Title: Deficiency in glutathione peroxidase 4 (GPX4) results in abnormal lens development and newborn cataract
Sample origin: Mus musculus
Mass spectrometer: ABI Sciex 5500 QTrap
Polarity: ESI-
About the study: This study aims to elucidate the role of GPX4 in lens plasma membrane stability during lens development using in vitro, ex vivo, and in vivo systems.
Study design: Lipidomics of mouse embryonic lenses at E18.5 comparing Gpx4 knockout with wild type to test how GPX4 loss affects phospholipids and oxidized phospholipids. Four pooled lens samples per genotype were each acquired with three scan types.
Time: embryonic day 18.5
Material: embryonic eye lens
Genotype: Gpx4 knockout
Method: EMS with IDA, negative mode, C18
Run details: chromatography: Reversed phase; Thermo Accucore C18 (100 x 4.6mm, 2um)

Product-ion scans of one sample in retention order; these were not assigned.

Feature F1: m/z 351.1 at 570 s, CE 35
- [178.5,95]
- [180.4,130]
- [188.5,83]
- [206.3,420]
- [220.3,80]
- [226.3,317]
- [246.4,189]
- [254.7,104]
- [264.4,83]
- [266.3,281]
- [270.5,101]
- [282.6,186]
- [290.3,216]
- [302.4,204]
- [310.4,923]
- [311.1,104]
- [330.5,1000]
- [332.2,169]

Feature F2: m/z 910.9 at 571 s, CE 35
- [310.1,349]
- [350.3,326]
- [376.4,419]
- [390.7,372]
- [396.5,186]
- [452.3,233]
- [454.3,233]
- [474.4,372]
- [532.7,186]
- [552.8,209]
- [646.9,279]
- [670.7,233]
- [685.0,209]
- [690.5,488]
- [770.7,465]
- [810.8,651]
- [871.3,349]
- [911.3,1000]

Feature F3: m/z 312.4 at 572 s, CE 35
- [154.2,660]
- [228.4,1000]
- [232.2,300]
- [252.2,440]
- [263.3,300]
- [265.9,400]
- [272.4,680]
- [292.3,360]

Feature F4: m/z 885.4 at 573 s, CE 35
- [222.7,13]
- [297.5,18]
- [302.6,471]
- [314.6,48]
- [390.5,18]
- [418.7,651]
- [436.7,13]
- [580.8,178]
- [598.9,94]
- [600.8,22]
- [885.2,1000]

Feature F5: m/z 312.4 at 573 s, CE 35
- [138.2,330]
- [158.1,106]
- [162.5,383]
- [163.4,191]
- [200.8,128]
- [203.2,85]
- [207.0,85]
- [209.0,117]
- [228.4,245]
- [232.4,149]
- [252.5,287]
- [266.2,223]
- [272.3,245]
- [275.0,85]
- [291.3,85]
- [292.5,1000]
- [294.4,245]

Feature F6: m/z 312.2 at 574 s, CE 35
- [138.1,1000]
- [138.8,226]
- [207.5,529]
- [227.9,151]
- [251.4,661]
- [265.6,661]
- [271.6,981]
- [294.3,566]

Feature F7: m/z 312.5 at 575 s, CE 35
- [122.4,33]
- [128.3,35]
- [138.3,113]
- [196.3,59]
- [198.5,39]
- [221.5,83]
- [224.8,89]
- [228.2,58]
- [232.4,33]
- [244.3,32]
- [252.5,48]
- [265.8,45]
- [266.4,96]
- [268.4,37]
- [272.3,302]
- [292.3,237]
- [294.0,58]
- [312.4,1000]

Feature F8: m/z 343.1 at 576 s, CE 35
- [146.8,76]
- [164.6,76]
- [192.3,120]
- [222.4,120]
- [230.6,180]
- [240.2,230]
- [240.7,197]
- [246.5,153]
- [254.2,71]
- [258.5,98]
- [282.2,224]
- [294.4,93]
- [296.6,339]
- [298.6,224]
- [302.3,902]
- [322.4,1000]
- [324.7,98]
- [343.3,164]

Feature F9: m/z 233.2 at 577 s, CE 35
- [164.2,127]
- [166.8,136]
- [185.3,136]
- [186.4,600]
- [189.4,309]
- [192.4,127]
- [204.4,373]
- [214.3,1000]

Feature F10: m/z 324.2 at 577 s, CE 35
- [179.4,137]
- [192.3,157]
- [199.3,274]
- [215.5,127]
- [219.4,274]
- [238.0,118]
- [239.4,157]
- [239.7,206]
- [243.2,225]
- [255.0,118]
- [260.3,176]
- [261.1,137]
- [263.4,353]
- [295.5,137]
- [303.3,1000]
- [304.3,147]
- [305.3,127]
- [324.3,451]

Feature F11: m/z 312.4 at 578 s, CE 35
- [138.1,100]
- [138.6,130]
- [228.4,70]
- [232.2,130]
- [244.1,43]
- [248.4,78]
- [272.3,122]
- [292.5,117]
- [293.8,52]
- [312.5,1000]

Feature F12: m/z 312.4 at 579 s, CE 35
- [138.3,225]
- [160.5,41]
- [188.7,78]
- [208.1,57]
- [211.8,49]
- [228.0,82]
- [232.3,61]
- [252.2,82]
- [263.7,82]
- [264.3,111]
- [272.2,131]
- [274.5,107]
- [292.4,98]
- [294.3,53]
- [312.4,1000]
